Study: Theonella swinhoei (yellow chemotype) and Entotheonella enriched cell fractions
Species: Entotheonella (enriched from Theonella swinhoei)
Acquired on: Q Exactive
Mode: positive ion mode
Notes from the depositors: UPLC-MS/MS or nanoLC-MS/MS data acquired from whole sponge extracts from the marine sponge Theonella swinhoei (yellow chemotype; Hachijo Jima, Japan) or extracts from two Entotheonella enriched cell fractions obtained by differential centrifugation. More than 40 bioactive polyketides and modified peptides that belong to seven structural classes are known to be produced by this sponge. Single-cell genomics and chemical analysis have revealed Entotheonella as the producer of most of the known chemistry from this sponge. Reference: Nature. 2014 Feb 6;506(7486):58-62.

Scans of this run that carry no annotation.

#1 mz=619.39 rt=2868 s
135.0806/0.046
175.1329/0.048
227.2005/1.000
228.2039/0.109
239.1065/0.568
240.1098/0.087
264.2684/0.079
281.1531/0.041
295.1689/0.058
312.3259/0.088

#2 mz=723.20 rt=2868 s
175.1330/0.136
233.1747/0.056
301.1408/0.104
312.3258/0.132
313.2734/1.000
314.2767/0.226
356.2113/0.077
413.2659/0.398
414.2685/0.067
535.4719/0.052

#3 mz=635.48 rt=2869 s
149.0233/0.031
175.1330/0.042
239.1064/0.074
250.2527/0.181
251.2565/0.034
264.2683/1.000
265.2717/0.228
278.2839/0.388
279.2874/0.091
312.3258/0.091

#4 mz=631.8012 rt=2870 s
149.0235/0.070
157.1224/0.040
175.1330/0.101
233.1748/0.042
250.2529/0.174
264.2685/1.000
278.2841/0.347
312.3261/0.097
362.2358/0.026
390.1679/0.025

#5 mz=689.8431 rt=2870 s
149.0235/0.844
157.1224/0.207
171.1381/0.528
175.1331/0.555
227.2006/1.000
233.1747/0.234
282.2791/0.190
283.2630/0.617
309.2786/0.195
312.3260/0.136

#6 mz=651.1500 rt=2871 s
175.1331/0.081
227.2007/0.047
250.2530/0.170
264.2686/1.000
265.2719/0.204
278.2842/0.371
279.2877/0.088
312.3260/0.439
313.3293/0.108
518.4934/0.044

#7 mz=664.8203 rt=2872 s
171.1380/0.065
175.1329/0.080
199.1693/0.158
227.2005/1.000
228.2039/0.182
239.1076/0.060
255.2318/0.189
283.2627/0.099
312.3257/0.048
359.0283/0.071

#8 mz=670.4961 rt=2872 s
148.0250/0.126
149.0234/0.525
175.1330/0.228
227.2005/0.316
285.0093/0.148
312.3258/1.000
313.3291/0.237
355.0697/0.145
520.3007/0.167
670.4977/0.180

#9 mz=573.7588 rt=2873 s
133.0860/0.135
149.0233/0.266
157.1223/0.505
175.1329/1.000
182.1903/0.205
233.1745/0.349
257.2469/0.111
357.2090/0.104
413.2659/0.314
475.1444/0.151

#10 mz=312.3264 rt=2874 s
57.0707/0.047
69.0706/0.026
71.0863/0.033
74.0607/0.024
83.0861/0.026
88.0763/0.107
97.1017/0.020
102.0918/0.066
116.1073/0.021
312.3258/1.000

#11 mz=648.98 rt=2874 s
175.1330/0.153
199.1693/0.168
227.2006/0.686
228.2040/0.130
250.2528/0.143
255.2317/0.197
264.2684/1.000
278.2841/0.472
312.3258/0.897
313.3292/0.129

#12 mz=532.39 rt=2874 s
157.1223/0.114
175.1330/0.225
227.2005/1.000
301.1410/0.179
312.3255/0.139
356.2117/0.123
357.2100/0.133
371.2246/0.194
413.2667/0.705
414.2704/0.187

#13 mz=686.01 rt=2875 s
149.0235/1.000
157.1224/0.258
175.1331/0.559
233.1747/0.221
285.0095/0.332
299.0616/0.305
312.3257/0.205
355.0700/0.375
357.2104/0.377
359.0284/0.536

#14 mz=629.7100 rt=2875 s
149.0234/0.400
157.1224/0.262
175.1330/0.557
227.2005/1.000
228.2040/0.168
233.1746/0.221
285.0090/0.116
312.3258/0.153
355.0692/0.119
413.2659/0.198

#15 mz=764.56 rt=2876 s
167.0340/0.669
175.1330/1.000
184.0735/0.288
227.2004/0.287
233.1743/0.364
255.2322/0.188
312.3256/0.260
376.3185/0.450
393.2979/0.560
413.2654/0.190

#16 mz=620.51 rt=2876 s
135.0805/0.061
175.1330/0.080
199.1693/0.088
227.2005/1.000
228.2039/0.164
239.1065/0.802
240.1099/0.154
255.2316/0.110
295.1689/0.075
312.3258/0.118

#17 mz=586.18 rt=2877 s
149.0233/0.126
157.1223/0.235
175.1329/0.503
227.2005/1.000
228.2039/0.208
233.1745/0.135
257.2471/0.235
285.2780/0.102
312.3258/0.201
313.3290/0.144

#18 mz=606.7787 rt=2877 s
157.1222/0.161
175.1329/0.344
227.2003/0.206
228.2038/0.136
233.1743/0.105
239.1066/1.000
240.1098/0.564
241.1127/0.132
312.3257/0.822
341.2360/0.115

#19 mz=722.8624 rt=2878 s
175.1330/0.097
233.1744/0.045
301.1405/0.081
312.3255/0.068
313.2734/1.000
314.2767/0.232
356.2119/0.053
357.2097/0.041
413.2658/0.330
414.2685/0.052

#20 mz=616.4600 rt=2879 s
149.0234/0.081
175.1330/0.176
195.0839/0.145
227.2006/0.092
250.2529/0.107
264.2685/1.000
265.2718/0.210
278.2840/0.245
389.1600/0.173
390.1662/0.106

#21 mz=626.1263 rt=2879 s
149.0234/0.257
157.1224/0.151
175.1330/0.333
227.2005/0.596
233.1747/0.113
312.3258/1.000
313.3292/0.680
314.3326/0.104
319.1662/0.117
355.0702/0.076

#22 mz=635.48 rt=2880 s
175.1329/0.029
239.1064/0.026
250.2527/0.122
251.2561/0.026
264.2684/1.000
265.2716/0.241
278.2839/0.270
279.2873/0.062
312.3259/0.051
362.2355/0.026

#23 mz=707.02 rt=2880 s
149.0234/1.000
157.1224/0.181
171.1380/0.540
175.1330/0.402
227.2005/0.794
233.1745/0.168
283.2629/0.844
299.2578/0.452
312.3256/0.233
313.2734/0.491

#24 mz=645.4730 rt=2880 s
149.0233/0.187
171.1379/0.266
175.1329/0.373
199.1692/0.404
227.2005/1.000
255.2318/0.512
264.2683/0.581
276.2683/0.268
283.2628/0.396
312.3251/0.141

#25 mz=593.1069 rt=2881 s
149.0234/0.098
157.1223/0.134
175.1330/0.288
239.0948/0.130
285.0094/0.400
299.0614/0.241
312.3257/1.000
313.3289/0.194
355.0697/0.188
577.5315/0.110

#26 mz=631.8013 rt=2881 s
149.0234/0.046
157.1224/0.040
175.1330/0.087
233.1746/0.035
250.2528/0.123
264.2684/1.000
278.2839/0.278
312.3256/0.053
362.2353/0.033

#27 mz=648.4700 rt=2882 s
199.1691/0.141
227.2005/0.424
255.2318/0.201
264.2683/0.350
276.2687/0.101
278.2840/0.371
283.2631/0.173
312.3258/1.000
313.3291/0.114
569.4544/0.102

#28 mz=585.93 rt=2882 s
149.0235/0.115
157.1223/0.202
175.1329/0.441
227.2005/1.000
228.2038/0.194
233.1746/0.148
257.2473/0.246
271.2624/0.126
312.3259/0.192
313.3286/0.199

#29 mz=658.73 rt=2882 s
227.2003/0.108
233.1746/0.122
264.2684/0.065
312.3260/0.062
447.2916/0.053
505.3345/0.051
563.3748/0.050
576.4962/1.000
577.4995/0.658
578.5031/0.166

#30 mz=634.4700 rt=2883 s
175.1329/0.037
250.2528/0.143
251.2564/0.023
264.2684/1.000
265.2717/0.200
278.2840/0.297
279.2874/0.066
312.3257/0.066
362.2357/0.025

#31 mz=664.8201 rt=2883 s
149.0234/0.175
171.1379/0.282
175.1330/0.367
199.1692/0.348
227.2004/1.000
228.2041/0.188
255.2317/0.428
264.2683/0.279
283.2629/0.418
359.0284/0.338

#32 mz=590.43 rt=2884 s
133.0861/0.218
149.0234/0.323
157.1224/0.477
175.1330/1.000
233.1745/0.252
301.1400/0.102
312.3256/0.413
413.2659/0.335
414.2692/0.107
441.2974/0.138

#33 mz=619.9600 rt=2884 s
149.0233/0.037
157.1224/0.045
175.1329/0.080
199.1692/0.092
227.2004/1.000
228.2040/0.134
239.1064/0.188
255.2315/0.127
264.2682/0.042
312.3256/0.097

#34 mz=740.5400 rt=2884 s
175.1328/0.043
299.0613/0.122
313.2733/1.000
314.2766/0.226
338.1962/0.043
356.2115/0.102
357.2084/0.065
359.0280/0.058
687.4955/0.078
688.4990/0.035

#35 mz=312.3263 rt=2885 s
57.0707/0.052
69.0707/0.028
71.0863/0.032
74.0608/0.021
83.0862/0.022
88.0763/0.120
97.1017/0.020
102.0918/0.067
116.1072/0.024
312.3258/1.000

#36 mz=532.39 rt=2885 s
157.1223/0.119
175.1330/0.237
227.2005/1.000
301.1410/0.183
312.3261/0.118
356.2114/0.099
357.2101/0.104
371.2242/0.277
413.2665/0.664
414.2697/0.199

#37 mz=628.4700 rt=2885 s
149.0234/0.391
157.1224/0.205
175.1331/0.393
227.2005/1.000
228.2039/0.151
233.1748/0.145
285.0097/0.097
312.3260/0.188
355.0701/0.117
626.4681/0.255

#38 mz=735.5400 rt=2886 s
157.1223/0.342
171.1379/0.902
175.1330/0.710
184.0734/0.240
227.2004/0.732
233.1744/0.281
309.2784/1.000
310.2817/0.262
313.2736/0.250
413.2666/0.212

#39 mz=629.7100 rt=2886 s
175.1329/0.613
227.2003/1.000
228.2037/0.170
233.1744/0.287
264.2682/0.103
285.0093/0.093
312.3256/0.155
355.0692/0.146
356.0697/0.073
413.2657/0.191

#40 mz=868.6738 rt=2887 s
71.0863/0.034
81.0706/0.030
87.0446/0.030
89.0603/0.041
95.0860/0.038
149.0234/0.042
227.2005/1.000
228.2038/0.162
255.2317/0.979
256.2351/0.169

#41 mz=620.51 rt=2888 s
149.0233/0.035
157.1224/0.030
175.1329/0.074
199.1693/0.067
227.2004/1.000
228.2039/0.168
233.1739/0.023
239.1064/0.088
255.2316/0.091
312.3257/0.122

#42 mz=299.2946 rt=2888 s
57.0707/1.000
69.0706/0.803
71.0863/0.837
81.0705/0.569
83.0861/0.783
85.1018/0.465
89.0603/0.371
95.0861/0.690
97.1017/0.656
109.1016/0.444

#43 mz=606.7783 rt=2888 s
157.1222/0.128
175.1329/0.267
227.2003/0.128
228.2040/0.104
233.1743/0.093
239.1080/0.085
312.3258/1.000
313.3291/0.113
341.2356/0.083
591.5458/0.104

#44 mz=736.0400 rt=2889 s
157.1223/0.371
171.1380/0.815
175.1329/0.853
184.0735/0.399
227.2005/0.723
233.1743/0.355
309.2784/1.000
310.2818/0.296
313.2737/0.415
413.2660/0.323

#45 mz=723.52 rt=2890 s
155.0104/0.039
175.1329/0.042
301.1409/0.029
312.3255/0.029
313.2733/1.000
314.2766/0.220
315.2795/0.023
413.2658/0.101
535.4725/0.032
687.4955/0.043

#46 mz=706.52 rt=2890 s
149.0234/1.000
150.0267/0.170
157.1223/0.205
175.1330/0.469
227.2004/0.537
233.1746/0.165
299.2580/0.143
312.3256/0.358
313.2736/0.535
314.2765/0.144

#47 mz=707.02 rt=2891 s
149.0235/1.000
150.0268/0.145
157.1225/0.213
175.1330/0.465
227.2006/0.622
233.1746/0.204
283.2628/0.153
299.2578/0.366
312.3256/0.304
313.2736/0.589

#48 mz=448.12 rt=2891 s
149.0236/0.559
149.0447/0.442
167.0555/0.565
168.0555/0.185
225.0428/0.211
343.9961/0.148
359.0283/0.415
360.0287/0.997
361.0261/1.000
362.0264/0.281

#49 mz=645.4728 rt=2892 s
149.0235/0.156
157.1223/0.140
171.1378/0.134
175.1329/0.389
227.2003/0.551
264.2682/0.812
276.2683/1.000
277.2718/0.175
278.2829/0.139
283.2626/0.228

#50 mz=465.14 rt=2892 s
149.0449/0.258
167.0554/0.290
168.0555/0.099
225.0426/0.096
342.0173/0.090
359.0282/0.416
360.0286/1.000
361.0262/0.940
362.0261/0.274
363.0238/0.109

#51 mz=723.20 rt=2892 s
155.0104/0.039
175.1329/0.039
301.1412/0.036
312.3253/0.031
313.2734/1.000
314.2767/0.213
413.2659/0.135
414.2698/0.023
535.4722/0.032
687.4950/0.041

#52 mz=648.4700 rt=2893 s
227.2005/0.198
233.1745/0.062
264.2684/0.323
265.2721/0.087
276.2685/0.212
278.2841/0.456
279.2879/0.097
283.2627/0.079
312.3259/1.000
313.3292/0.082

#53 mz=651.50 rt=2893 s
175.1329/0.088
233.1744/0.037
250.2528/0.068
264.2684/1.000
265.2717/0.212
278.2840/0.165
279.2874/0.065
312.3257/0.396
313.3290/0.103
340.3573/0.131

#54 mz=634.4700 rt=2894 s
157.1224/0.028
175.1330/0.067
233.1743/0.023
250.2529/0.057
264.2684/1.000
265.2717/0.221
278.2840/0.127
279.2873/0.029
312.3258/0.117
362.2354/0.028

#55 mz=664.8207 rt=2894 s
149.0233/0.202
171.1380/0.221
175.1330/0.432
227.2005/0.841
264.2684/0.708
276.2684/0.519
278.2840/1.000
279.2873/0.222
283.2628/0.336
359.0283/0.399

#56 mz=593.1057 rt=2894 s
149.0235/0.066
157.1224/0.079
175.1331/0.183
239.0948/0.105
285.0096/0.342
286.0097/0.078
299.0616/0.166
312.3259/1.000
313.3291/0.144
355.0699/0.153

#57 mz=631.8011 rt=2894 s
149.0235/0.053
157.1224/0.041
175.1329/0.110
233.1745/0.040
250.2525/0.053
264.2683/1.000
278.2839/0.138
312.3257/0.097
313.3293/0.022
362.2355/0.033

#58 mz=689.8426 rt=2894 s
149.0234/1.000
171.1379/0.390
175.1330/0.667
227.2005/0.601
233.1744/0.291
299.0615/0.298
301.0595/0.276
309.2785/0.447
312.3261/0.265
357.0677/0.352

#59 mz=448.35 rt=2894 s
149.0236/0.496
149.0447/0.427
150.0449/0.157
167.0555/0.582
168.0556/0.194
225.0428/0.229
359.0283/0.407
360.0287/0.917
361.0261/1.000
362.0264/0.279

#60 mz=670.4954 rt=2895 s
149.0234/0.606
175.1330/0.277
227.2005/0.390
285.0094/0.531
299.0616/0.376
312.3258/1.000
313.3294/0.250
355.0698/0.492
359.0282/0.207
590.5119/0.226

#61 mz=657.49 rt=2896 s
157.1224/0.162
175.1329/0.342
227.2005/0.310
233.1744/0.142
312.3260/0.170
416.1468/0.209
429.2329/0.584
430.2361/0.224
576.4962/1.000
577.4993/0.443

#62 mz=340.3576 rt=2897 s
57.0707/0.030
69.0707/0.035
71.0863/0.027
74.0971/0.113
83.0861/0.028
95.0861/0.016
97.1017/0.023
109.1017/0.011
111.1174/0.011
340.3570/1.000

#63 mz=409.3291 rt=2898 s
57.0707/0.114
69.0706/0.025
71.0863/0.146
149.0233/1.000
150.0266/0.105
167.0339/0.053

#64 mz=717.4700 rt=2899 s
149.0234/0.438
157.1224/0.051
175.1330/0.135
195.0029/1.000
227.2005/0.194
233.1745/0.057
312.3257/0.174
413.2665/0.050
523.4719/0.183
524.4753/0.078

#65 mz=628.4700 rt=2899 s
149.0234/0.257
157.1223/0.224
175.1329/0.467
227.2005/1.000
264.2685/0.388
276.2685/0.233
278.2839/0.359
312.3257/0.370
313.3288/0.304
626.4688/0.576

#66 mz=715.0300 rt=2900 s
149.0233/0.317
175.1329/0.185
195.0029/0.388
227.2004/0.198
233.1745/0.080
299.2574/0.139
312.3256/0.247
523.4720/1.000
524.4753/0.735
525.4789/0.196

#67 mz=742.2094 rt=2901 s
175.1330/0.210
285.0093/0.268
299.0615/0.572
313.2735/1.000
314.2767/0.299
338.1976/0.251
355.0699/0.302
356.2115/0.575
357.2093/0.633
359.0280/0.586

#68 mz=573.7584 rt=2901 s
133.0860/0.144
149.0233/0.157
157.1223/0.434
175.1329/1.000
182.1904/0.169
233.1745/0.367
389.2501/0.144
413.2656/0.333
475.1441/0.153
505.3342/0.146

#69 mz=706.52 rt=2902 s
149.0233/1.000
150.0266/0.173
157.1223/0.142
167.0338/0.133
175.1329/0.332
227.2003/0.352
233.1744/0.135
312.3256/0.369
313.2737/0.148
535.4717/0.131

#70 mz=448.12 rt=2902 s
149.0235/0.512
149.0447/0.441
167.0554/0.523
168.0555/0.169
225.0427/0.214
325.9862/0.156
359.0281/0.417
360.0286/1.000
361.0260/0.903
362.0267/0.242

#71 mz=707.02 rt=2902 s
149.0233/1.000
157.1223/0.241
175.1330/0.516
227.2003/0.501
233.1742/0.195
299.2574/0.261
312.3254/0.544
313.2733/0.382
413.2657/0.340
537.4873/0.206

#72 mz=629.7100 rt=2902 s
175.1329/0.606
227.2004/1.000
228.2039/0.201
233.1745/0.290
264.2683/0.286
276.2681/0.145
278.2839/0.334
312.3257/0.301
355.0692/0.152
413.2657/0.101

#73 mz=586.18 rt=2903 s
149.0233/0.082
157.1223/0.192
175.1329/0.434
227.2004/1.000
228.2039/0.182
233.1745/0.134
257.2477/0.109
312.3257/0.197
313.3292/0.149
413.2647/0.077

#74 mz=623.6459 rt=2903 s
57.0343/0.042
59.0500/0.272
87.0446/0.044
88.0762/0.031
117.0913/0.038
227.2004/0.055
228.2036/0.033
312.3257/1.000
313.3290/0.229
340.3572/0.035

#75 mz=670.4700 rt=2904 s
149.0233/0.250
175.1328/0.130
227.2002/0.146
285.0090/0.242
299.0613/0.159
312.3255/1.000
313.3289/0.254
355.0693/0.230
359.0277/0.137
590.5109/0.159

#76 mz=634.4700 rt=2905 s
175.1329/0.047
264.2682/1.000
265.2715/0.211
278.2837/0.034
312.3256/0.110
340.3568/0.053
362.2352/0.033

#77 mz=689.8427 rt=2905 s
149.0233/1.000
157.1223/0.303
171.1379/0.337
175.1329/0.800
184.0733/0.363
227.2003/0.645
233.1745/0.322
309.2783/0.396
312.3256/0.545
357.0675/0.282

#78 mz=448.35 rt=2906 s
149.0234/0.709
149.0445/0.415
167.0554/0.515
168.0556/0.189
225.0424/0.185
344.9943/0.161
359.0280/0.446
360.0283/0.875
361.0257/1.000
362.0261/0.290

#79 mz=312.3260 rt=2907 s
57.0707/0.056
69.0707/0.041
71.0862/0.043
74.0608/0.025
83.0863/0.037
88.0763/0.124
97.1017/0.032
102.0918/0.075
116.1072/0.024
312.3257/1.000

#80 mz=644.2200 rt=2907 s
149.0234/0.136
157.1222/0.178
175.1329/0.471
233.1746/0.153
264.2683/1.000
276.2683/0.678
278.2839/0.227
312.3257/0.943
313.3292/0.232
340.3572/0.161

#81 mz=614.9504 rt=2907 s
175.1329/0.250
227.2003/0.143
233.1744/0.106
264.2682/1.000
265.2717/0.160
299.0612/0.048
312.3257/0.189
313.3289/0.079
413.2660/0.053
517.1940/0.110

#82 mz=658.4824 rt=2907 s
227.2003/0.211
233.1745/0.246
264.2683/0.145
278.2838/0.204
312.3256/0.149
340.3572/0.118
447.2926/0.109
576.4960/1.000
577.4993/0.650
578.5038/0.167

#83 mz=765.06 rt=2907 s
167.0340/0.356
175.1330/1.000
184.0733/0.300
195.0838/0.276
233.1744/0.380
302.1330/0.208
312.3258/0.334
333.0970/0.205
340.3569/0.216
389.1597/0.397

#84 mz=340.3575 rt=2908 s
57.0707/0.021
69.0706/0.022
71.0863/0.022
74.0971/0.113
81.0705/0.009
83.0862/0.015
95.0865/0.010
97.1016/0.016
111.1175/0.009
340.3570/1.000

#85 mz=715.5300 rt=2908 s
149.0234/0.414
175.1329/0.263
191.1431/0.138
195.0029/0.923
227.2004/0.329
233.1746/0.119
312.3256/0.238
523.4724/0.407
524.4755/1.000
525.4783/0.292

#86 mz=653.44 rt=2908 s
175.1329/0.076
227.2004/0.081
264.2683/1.000
265.2717/0.255
312.3257/0.244
313.3289/0.099
340.3570/0.203
341.3604/0.061
416.1468/0.035
429.2331/0.089

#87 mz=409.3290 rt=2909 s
57.0707/0.149
69.0706/0.036
71.0863/0.159
95.0861/0.022
149.0233/1.000
150.0266/0.112
167.0339/0.047

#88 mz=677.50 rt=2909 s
187.1119/0.080
233.1746/0.065
259.2418/0.172
268.2635/0.126
278.2833/0.042
282.2786/0.099
312.3260/0.046
340.3571/1.000
341.3605/0.074
675.4214/0.109

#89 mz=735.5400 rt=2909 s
157.1223/0.480
175.1330/1.000
184.0733/0.703
227.2004/0.703
233.1745/0.458
312.3258/0.457
313.2733/0.738
325.2731/0.362
340.3572/0.404
341.3600/0.321

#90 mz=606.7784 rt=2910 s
157.1223/0.066
175.1329/0.142
227.2004/0.106
228.2039/0.081
233.1746/0.053
268.2637/0.031
312.3258/1.000
313.3291/0.118
341.2358/0.075
591.5468/0.036

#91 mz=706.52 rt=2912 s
149.0233/1.000
157.1223/0.242
175.1329/0.616
227.2004/0.339
233.1743/0.253
299.2573/0.186
312.3253/0.303
313.2736/0.416
523.4722/0.178
535.4736/0.215

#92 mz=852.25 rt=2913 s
227.2003/0.982
255.2315/1.000
256.2348/0.197
285.0092/0.571
299.0612/0.463
355.0695/0.633
356.0701/0.263
357.0674/0.182
359.0278/0.593
360.0283/0.244

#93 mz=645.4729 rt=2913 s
157.1222/0.165
171.1377/0.252
175.1329/0.372
227.2002/0.289
264.2682/1.000
265.2716/0.155
276.2682/0.570
278.2840/0.414
283.2627/0.433
290.2837/0.156

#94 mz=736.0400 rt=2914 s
157.1223/0.438
175.1330/1.000
184.0733/0.803
227.2005/0.612
233.1742/0.422
313.2735/0.869
325.2726/0.466
327.2890/0.243
340.3570/0.314
413.2663/0.321

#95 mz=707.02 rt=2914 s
149.0233/1.000
157.1223/0.259
175.1329/0.582
227.2004/0.483
233.1743/0.210
299.2571/0.303
313.2735/0.425
413.2661/0.180
523.4712/0.347
537.4878/0.358

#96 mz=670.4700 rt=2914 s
149.0233/0.543
175.1329/0.334
227.2003/0.401
239.2367/0.610
285.0093/0.512
299.0612/0.403
312.3256/1.000
355.0697/0.522
359.0278/0.340
590.5117/0.539

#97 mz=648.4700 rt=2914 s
175.1328/0.162
227.2005/0.096
264.2682/0.685
265.2718/0.158
276.2683/0.178
278.2838/1.000
279.2874/0.211
283.2623/0.141
312.3256/0.492
340.3570/0.097

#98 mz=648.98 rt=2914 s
227.2003/0.110
233.1743/0.117
264.2682/1.000
265.2718/0.121
276.2680/0.111
278.2839/0.768
279.2874/0.178
283.2630/0.139
312.3256/0.580
340.3575/0.113

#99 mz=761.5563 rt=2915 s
157.1222/0.366
175.1330/0.987
184.0733/0.793
227.2005/1.000
233.1749/0.336
299.0613/0.557
359.0276/0.428
369.3365/0.361
393.2970/0.530
591.5453/0.318

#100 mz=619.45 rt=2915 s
157.1223/0.079
175.1329/0.167
199.1691/0.144
227.2004/1.000
228.2037/0.108
233.1743/0.058
255.2317/0.185
264.2685/0.068
312.3259/0.052
340.3569/0.194
